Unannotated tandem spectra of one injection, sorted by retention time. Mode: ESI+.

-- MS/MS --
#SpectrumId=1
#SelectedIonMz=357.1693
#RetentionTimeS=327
333.240: 13%
315.165: 27%
311.065: 25%
293.054: 44%
276.129: 100%
275.125: 22%
261.029: 16%
237.061: 29%
228.058: 99%
219.052: 29%
203.020: 14%
200.044: 17%
195.104: 17%
194.096: 16%
191.031: 17%
182.032: 13%
158.998: 26%
156.035: 92%
149.011: 15%
147.031: 47%
131.001: 32%
105.071: 13%

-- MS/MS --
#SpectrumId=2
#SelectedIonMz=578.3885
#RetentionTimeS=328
562.380: 44%
561.357: 83%
560.358: 100%
495.265: 28%
474.269: 32%
465.151: 26%
431.224: 26%
431.021: 31%
419.265: 26%
394.677: 29%
347.867: 24%
252.136: 25%
239.137: 37%
184.069: 26%
167.138: 29%
163.064: 27%
162.057: 25%
144.071: 30%
132.099: 47%
131.079: 33%
104.106: 100%
91.053: 28%

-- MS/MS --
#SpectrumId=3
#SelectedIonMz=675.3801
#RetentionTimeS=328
673.347: 100%
612.765: 21%
399.189: 20%
352.259: 28%
351.251: 26%
335.146: 21%
333.244: 43%
277.220: 54%
260.209: 28%
259.208: 47%
257.189: 26%
241.193: 31%
239.176: 39%
231.213: 31%
229.206: 20%
215.179: 27%
173.135: 23%
166.123: 21%
162.134: 23%
149.132: 25%
147.117: 27%
95.083: 20%

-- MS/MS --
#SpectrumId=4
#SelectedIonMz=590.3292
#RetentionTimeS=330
570.321: 21%
485.262: 23%
483.304: 19%
443.019: 19%
411.473: 19%
387.341: 27%
387.224: 38%
369.093: 23%
357.161: 18%
350.270: 20%
346.189: 57%
331.094: 25%
306.152: 40%
304.100: 19%
293.141: 17%
290.160: 21%
258.122: 19%
184.074: 56%
178.105: 27%
176.093: 25%
147.120: 37%
132.100: 100%

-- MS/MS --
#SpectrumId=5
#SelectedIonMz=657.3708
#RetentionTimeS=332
655.416: 17%
484.100: 18%
477.310: 26%
367.225: 21%
358.653: 16%
334.249: 23%
333.245: 100%
259.207: 21%
245.128: 16%
241.193: 24%
201.073: 30%
197.132: 17%
194.994: 22%
175.146: 25%
173.134: 18%
145.050: 33%
137.095: 16%
123.117: 17%
121.067: 16%
119.088: 37%
113.094: 16%
99.041: 18%

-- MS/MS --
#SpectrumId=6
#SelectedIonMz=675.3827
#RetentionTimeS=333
673.340: 89%
353.261: 22%
351.249: 50%
333.244: 33%
260.214: 20%
259.204: 64%
241.195: 100%
231.208: 21%
187.142: 21%
175.141: 23%
175.113: 28%
173.132: 23%
171.114: 28%
163.109: 25%
163.059: 38%
162.134: 21%
161.129: 56%
159.117: 43%
147.115: 31%
145.046: 29%
133.100: 45%
121.100: 27%

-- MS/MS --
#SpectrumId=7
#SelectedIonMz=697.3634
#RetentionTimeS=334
695.315: 89%
575.311: 60%
541.358: 53%
535.301: 58%
526.240: 54%
503.102: 51%
497.507: 54%
494.139: 74%
444.308: 49%
432.843: 53%
411.060: 72%
408.252: 49%
393.162: 59%
383.179: 48%
357.143: 72%
263.126: 50%
249.114: 57%
237.146: 53%
235.063: 64%
161.092: 100%
129.099: 58%
109.100: 50%

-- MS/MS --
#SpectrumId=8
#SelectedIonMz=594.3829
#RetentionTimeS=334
466.816: 13%
453.267: 17%
425.197: 13%
418.086: 12%
404.216: 17%
399.243: 12%
388.220: 26%
387.227: 51%
386.215: 40%
347.188: 17%
346.188: 63%
308.161: 12%
307.156: 51%
306.154: 100%
293.143: 69%
250.130: 22%
234.136: 36%
220.118: 14%
176.090: 61%
132.100: 56%
125.059: 16%
104.107: 50%

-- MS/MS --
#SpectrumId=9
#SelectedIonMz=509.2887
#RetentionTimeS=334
434.281: 52%
391.258: 65%
377.192: 59%
372.887: 57%
361.973: 52%
361.197: 68%
357.000: 65%
352.875: 58%
333.205: 61%
328.099: 59%
297.119: 55%
273.068: 53%
270.872: 54%
267.119: 52%
265.031: 61%
261.032: 54%
241.196: 100%
233.081: 65%
223.106: 65%
151.118: 64%
138.022: 52%
127.108: 61%

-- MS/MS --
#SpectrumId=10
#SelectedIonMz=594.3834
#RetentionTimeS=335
576.353: 11%
428.218: 11%
416.223: 12%
406.236: 12%
404.227: 9%
388.200: 11%
387.222: 42%
386.220: 19%
347.177: 12%
346.184: 60%
332.159: 14%
307.158: 18%
306.155: 100%
293.148: 53%
276.135: 11%
233.121: 11%
177.094: 11%
176.091: 54%
161.109: 9%
132.100: 47%
106.119: 9%
104.106: 46%

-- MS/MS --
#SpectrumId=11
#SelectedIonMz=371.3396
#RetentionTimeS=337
331.884: 11%
324.397: 14%
320.220: 10%
298.986: 12%
284.932: 10%
273.147: 9%
270.142: 12%
269.263: 30%
268.261: 100%
268.082: 9%
221.065: 9%
206.052: 9%
197.123: 9%
188.002: 9%
183.052: 12%
178.897: 10%
145.097: 23%
139.010: 13%
129.065: 10%
111.113: 12%
107.083: 12%
95.080: 10%

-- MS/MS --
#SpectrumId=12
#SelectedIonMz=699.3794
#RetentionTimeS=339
697.340: 79%
534.586: 60%
522.529: 71%
442.167: 56%
345.190: 56%
303.235: 75%
256.164: 50%
243.209: 68%
239.182: 69%
217.156: 59%
187.150: 79%
178.086: 61%
173.130: 100%
171.120: 85%
163.059: 61%
161.135: 51%
157.098: 57%
147.081: 50%
133.105: 50%
131.083: 51%
121.100: 99%
115.054: 56%

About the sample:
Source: Acropora yongei
MS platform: maXis
Study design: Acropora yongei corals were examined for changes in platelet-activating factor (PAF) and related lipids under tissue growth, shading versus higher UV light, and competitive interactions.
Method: C18 UPLC, positive ESI, maXis Q-TOF
Material: coral tissue extract
Extract: 70% methanol
Data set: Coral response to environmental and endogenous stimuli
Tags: coral, bleaching, growth, ontogeny
